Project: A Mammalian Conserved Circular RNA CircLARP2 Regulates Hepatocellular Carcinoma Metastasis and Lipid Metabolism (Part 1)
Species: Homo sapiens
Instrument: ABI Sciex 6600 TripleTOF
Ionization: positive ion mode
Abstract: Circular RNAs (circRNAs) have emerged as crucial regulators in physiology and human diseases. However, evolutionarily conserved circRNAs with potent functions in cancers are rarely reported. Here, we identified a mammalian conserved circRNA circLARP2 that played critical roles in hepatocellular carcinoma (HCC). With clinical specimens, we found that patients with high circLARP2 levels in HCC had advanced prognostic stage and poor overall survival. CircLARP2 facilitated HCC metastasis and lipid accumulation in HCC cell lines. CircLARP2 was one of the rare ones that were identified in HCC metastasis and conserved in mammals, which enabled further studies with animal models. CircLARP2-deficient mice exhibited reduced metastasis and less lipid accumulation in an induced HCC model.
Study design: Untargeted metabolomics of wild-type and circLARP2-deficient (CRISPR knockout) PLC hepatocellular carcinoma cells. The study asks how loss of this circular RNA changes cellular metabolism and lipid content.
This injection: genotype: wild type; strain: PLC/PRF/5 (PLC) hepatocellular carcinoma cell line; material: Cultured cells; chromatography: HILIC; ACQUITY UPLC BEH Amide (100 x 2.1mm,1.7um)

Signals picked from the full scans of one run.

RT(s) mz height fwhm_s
510 242.640 5.0e3 3
510 449.089 3.0e3 4
510 322.987 1.9e3 4
510 366.029 1.9e3 4
510 264.049 3.5e3 2
510 205.085 3.4e3 2
510 243.073 2.1e3 3
511 149.023 4.3e3 6
511 509.077 2.7e3 4
511 206.155 3.6e3 3
511 156.150 2.4e3 3
511 304.027 2.6e3 4
511 194.115 2.2e3 3
511 189.158 1.1e4 2
511 296.118 7.9e3 7
511 246.178 5.5e3 2
511 476.279 2.4e3 2
511 429.108 3.1e3 9
511 326.012 2.4e3 9
511 134.027 2.1e3 2
512 82.912 2.6e3 4
512 230.180 2.1e3 2
512 372.197 2.0e3 9
512 124.085 7.5e3 20
512 258.106 3.4e3 3
512 264.045 4.3e3 2
512 176.122 3.6e3 8
512 170.057 3.3e3 2
512 81.912 3.0e3 1
513 242.642 5.6e3 5
513 509.069 2.4e3 2
513 228.080 2.0e3 6
513 189.162 1.1e4 1
513 582.215 3.2e3 4
513 189.178 3.7e3 3
513 405.012 3.6e3 2
513 175.146 2.8e3 2
513 233.172 2.4e3 9
513 230.187 2.0e3 3
513 250.092 1.1e4 3
513 166.061 1.1e4 7
513 326.011 4.3e3 5
513 111.091 2.3e3 2
513 288.172 1.8e3 1
513 401.143 3.9e3 4
513 246.182 3.8e3 4
513 85.908 2.7e3 6
513 258.111 2.5e3 2
513 309.165 2.4e3 3
513 204.153 1.9e3 2
514 359.185 7.2e3 26
514 187.084 2.5e3 2
514 484.969 2.1e3 2
514 476.291 2.0e3 2
514 369.247 6.6e3 6
514 365.999 3.8e3 8
514 146.028 2.2e3 11
514 401.137 3.6e3 2
514 230.183 2.1e3 10
515 241.030 8.4e3 29
515 428.109 7.0e3 8
515 774.394 3.2e3 5
515 352.117 2.4e3 5
515 205.088 2.3e3 3
515 298.095 6.3e3 10
515 246.179 3.6e3 7
515 158.163 2.3e3 3
515 768.771 3.4e3 4
515 449.087 2.9e3 2
515 134.026 2.0e3 4
516 264.052 4.2e3 5
516 484.274 3.3e3 4
516 1023.549 2.6e3 2
517 170.091 1.5e4 68
517 84.080 7.3e3 13
517 72.080 2.5e3 12
517 487.098 1.9e3 4
517 400.149 1.2e4 5
517 582.211 3.3e3 7
517 207.059 2.8e3 9
517 258.919 1.9e3 3
518 223.076 7.8e3 8
518 222.029 4.9e3 17
518 111.090 3.2e3 1
518 531.127 2.3e3 2
518 205.085 4.4e3 9
518 664.113 2.7e3 8
518 348.072 2.7e3 5
518 260.198 2.5e3 1
518 737.374 2.2e3 4
518 206.156 2.1e3 9
518 205.156 1.2e4 9
518 171.096 2.3e3 2
518 349.248 1.9e3 2
518 389.114 8.2e3 3
518 258.110 4.1e3 14
518 187.080 2.0e3 11
518 355.152 4.0e3 10
519 405.002 2.5e3 5
520 954.967 1.4e4 6
520 659.982 8.9e3 4
520 716.318 7.6e3 4
520 718.390 4.8e3 3
520 954.740 3.2e3 6
520 660.210 2.4e3 2
521 857.171 1.4e4 5
521 1074.337 1.3e4 3
521 714.482 1.2e4 4
521 659.676 1.1e4 5
521 954.856 1.1e4 5
521 1074.207 1.1e4 5
521 859.770 1.0e4 5
521 715.057 8.3e3 5
521 183.506 7.5e3 15
521 781.795 7.0e3 3
521 661.438 6.9e3 5
521 955.409 6.7e3 4
521 1073.958 6.7e3 3
521 857.061 6.4e3 5
521 714.396 6.3e3 6
521 783.612 5.2e3 2
521 660.136 5.1e3 2
521 661.512 4.4e3 3
521 176.118 4.2e3 4
521 957.512 4.2e3 5
521 612.769 4.0e3 5
521 1074.830 2.5e3 4
521 957.189 2.2e3 3
521 1077.081 2.1e3 4
521 215.012 2.0e3 5
521 860.073 2.0e3 3
521 661.366 1.9e3 5
522 716.553 1.5e4 5
522 781.608 1.4e4 5
522 859.674 1.3e4 5
522 955.074 1.3e4 5
522 859.471 1.3e4 3
522 659.599 1.2e4 4
522 857.872 1.2e4 5
522 781.431 1.2e4 4
522 953.070 1.1e4 5
522 715.067 9.5e3 4
522 952.187 9.0e3 4
522 716.394 8.5e3 4
522 779.983 8.5e3 4
522 716.480 8.4e3 3
522 779.252 7.8e3 3
522 857.082 7.1e3 5
522 1072.092 6.4e3 5
522 1071.088 5.8e3 5
522 859.857 5.1e3 5
522 780.071 4.4e3 3
522 783.426 4.1e3 4
522 149.022 3.5e3 15
522 857.978 3.4e3 3
522 503.313 3.2e3 12
522 716.893 3.1e3 4
522 572.183 2.4e3 5
522 861.662 2.0e3 5
522 957.293 1.8e3 5
522 952.301 1.5e4 5
522 659.906 1.5e4 5
522 781.512 1.2e4 5
522 781.696 1.2e4 4
522 954.848 1.0e4 5
522 1074.083 8.2e3 5
522 859.875 7.3e3 5
522 716.805 6.3e3 5
522 781.883 5.8e3 4
522 612.761 5.3e3 3
522 660.056 5.1e3 3
522 1074.712 4.8e3 4
522 661.592 4.1e3 5
522 661.356 3.6e3 5
522 859.264 2.8e3 3
522 337.901 2.3e3 5
523 1076.826 3.3e3 5
523 326.009 2.9e3 8
523 612.626 2.5e3 5
524 188.176 1.6e4 6
524 205.089 3.5e3 4
524 70.065 2.6e3 3
524 111.074 2.5e3 5
524 402.142 2.2e3 5
525 279.157 3.0e3 5
525 284.030 2.0e3 9
525 716.724 3.6e3 2
525 171.150 2.4e3 3
526 250.092 1.3e4 18
526 205.153 1.0e4 18
526 340.024 3.3e3 8
526 249.051 2.7e3 10
526 343.149 2.5e3 8
526 298.185 6.5e3 20
526 369.141 5.3e3 4
526 146.983 3.1e3 4
526 192.031 2.8e3 14
526 429.102 2.1e3 6
526 194.120 1.8e3 2
526 252.163 5.9e3 9
527 405.006 3.2e3 4
527 233.171 2.7e3 6
527 338.338 2.3e3 4
527 217.107 2.1e3 13
527 329.143 2.1e3 11
527 116.069 2.3e3 9
527 171.096 1.8e3 7
528 149.024 3.9e3 4
528 858.971 1.9e3 1
528 714.812 2.9e3 2
528 264.048 5.0e3 16
528 171.147 4.6e3 4
529 263.051 1.1e4 24
529 954.190 3.0e3 1
529 242.643 2.8e3 5
529 157.059 4.4e3 12
529 717.813 2.5e3 2
529 251.093 2.5e3 4
530 326.010 3.0e3 5
530 780.698 2.5e3 4
530 582.212 2.3e3 3
530 449.074 1.9e3 4
530 1071.711 1.8e3 3
530 223.075 4.4e3 11
530 781.066 2.1e3 4
530 858.874 2.0e3 4
531 298.095 6.8e3 17
531 258.107 4.4e3 3
531 279.159 2.4e3 4
531 241.030 4.6e3 9
531 136.060 2.2e3 3
532 104.106 5.9e3 10
532 858.779 5.7e3 2
532 149.021 3.9e3 7
532 858.964 3.3e3 2
532 116.069 3.2e3 3
532 447.581 3.1e3 2
532 780.979 2.6e3 4
532 146.983 2.6e3 3
532 715.728 2.3e3 3
532 389.118 5.1e3 4
532 348.067 4.5e3 21
532 715.812 3.9e3 4
532 858.768 3.7e3 2
532 157.078 3.7e3 12
532 715.980 3.3e3 5
532 170.056 2.8e3 9
532 1073.084 2.5e3 2
532 782.883 2.3e3 2
532 859.073 2.3e3 3
532 286.087 1.8e3 3
532 355.151 5.4e3 6
532 146.980 3.6e3 24
532 953.963 2.6e3 1
532 279.157 1.9e3 2
533 400.145 1.6e4 21
533 780.797 5.8e3 2
533 123.054 2.7e3 10
533 954.199 2.1e3 2
533 389.122 5.0e3 8
533 715.894 4.9e3 3
533 780.882 4.6e3 2
533 781.068 3.1e3 2
533 780.896 3.4e3 2
533 1073.340 2.6e3 5
533 858.666 2.0e3 3
533 954.075 3.8e3 2
533 660.978 2.5e3 1
533 111.073 2.0e3 5
534 1073.218 1.9e3 6
534 189.176 2.8e3 3
534 340.029 2.2e3 4
535 74.095 4.2e3 4
535 447.250 3.5e3 6
535 249.053 3.5e3 18
535 582.203 2.9e3 4
535 1073.467 2.7e3 4
535 192.033 2.4e3 5
535 72.044 1.9e3 4
535 401.141 7.1e3 26
535 348.069 2.8e3 12
535 858.671 2.1e3 2
535 656.356 1.8e3 4
535 349.245 2.2e3 7
535 279.159 2.1e3 6
535 279.090 2.1e3 1
535 309.164 2.0e3 21
536 157.061 4.4e3 8
536 582.209 2.6e3 8
536 326.015 2.4e3 6
536 146.026 2.4e3 23
537 258.110 4.2e3 17
537 715.813 3.3e3 2
537 245.057 2.0e3 4
537 343.149 7.6e3 3
537 263.050 7.0e3 5
537 111.053 3.1e3 10
537 742.296 2.2e3 1
537 158.164 2.2e3 8
538 338.339 3.2e3 10
538 858.670 2.5e3 2
538 428.106 2.1e3 10
538 205.087 4.3e3 2
538 189.178 2.6e3 41
539 438.235 2.0e3 7
539 218.185 3.4e3 8
539 340.024 2.6e3 8
539 192.030 2.1e3 2
539 222.028 2.8e3 10
539 670.363 2.4e3 8
539 368.142 8.0e3 2
539 130.086 6.5e3 2
539 166.060 2.5e3 1
539 189.133 2.6e3 20
539 329.144 2.4e3 9
539 194.119 1.9e3 2
540 223.072 3.8e3 4
540 171.150 3.5e3 4
540 189.159 4.4e3 10
540 74.096 4.1e3 50
540 158.166 2.1e3 1
540 656.353 2.4e3 4
540 686.281 2.0e3 7
541 349.244 2.2e3 5
541 359.184 5.4e3 6
541 296.114 5.1e3 14
541 447.249 2.8e3 7
541 83.060 2.7e3 48
541 223.076 3.3e3 1
541 176.121 6.3e3 25
541 251.095 2.3e3 21
541 369.140 2.2e3 4
542 298.183 6.4e3 3
542 437.902 3.2e3 10
542 368.138 8.8e3 1
542 343.144 8.5e3 28
542 326.010 3.0e3 8
543 205.154 7.1e3 22
543 241.029 4.0e3 17
543 582.204 2.4e3 4
543 368.143 6.7e3 1
543 242.640 2.8e3 3
544 298.096 7.5e3 39
544 130.086 6.7e3 20
544 116.070 3.5e3 50
544 242.644 2.7e3 4
544 250.092 1.4e4 9
544 157.059 4.8e3 13
544 223.076 3.1e3 3
544 343.651 2.3e3 2
544 355.152 6.1e3 14
544 447.580 3.5e3 6
544 428.034 2.7e3 26
544 368.140 5.2e3 10
544 158.091 3.5e3 14
545 104.107 3.5e3 12
545 116.071 2.9e3 5
545 348.067 2.6e3 5
545 343.147 7.8e3 6
545 389.121 3.2e3 9
546 146.982 2.0e3 2
546 205.152 6.0e3 5
546 111.073 2.3e3 19
546 582.206 2.0e3 14
547 263.049 5.0e3 6
547 223.074 3.8e3 10
547 183.506 3.1e3 3
547 437.902 2.8e3 4
547 401.142 7.3e3 15
547 685.279 6.2e3 45
548 250.092 1.3e4 34
548 192.032 2.7e3 14
548 111.055 2.0e3 8
549 249.055 3.0e3 4
549 158.164 2.8e3 11
549 263.053 5.1e3 4
550 359.186 6.0e3 24
550 326.012 2.6e3 19
550 242.640 1.9e3 3
550 355.154 6.2e3 5
550 438.234 2.2e3 5
550 251.161 1.9e3 7
551 189.176 2.2e3 3
551 405.006 2.1e3 15
552 89.070 2.0e3 1
552 194.115 1.9e3 15
552 222.029 2.4e3 6
552 389.120 2.4e3 1
553 149.023 4.1e3 18
553 338.339 2.8e3 7
553 222.025 2.3e3 2
553 70.065 2.5e3 12
554 389.118 2.4e3 2
554 298.186 5.9e3 28
554 405.006 2.1e3 24
554 279.156 2.7e3 5
554 348.067 2.6e3 3
554 123.053 2.1e3 2
554 157.078 4.0e3 23
555 296.115 4.0e3 14
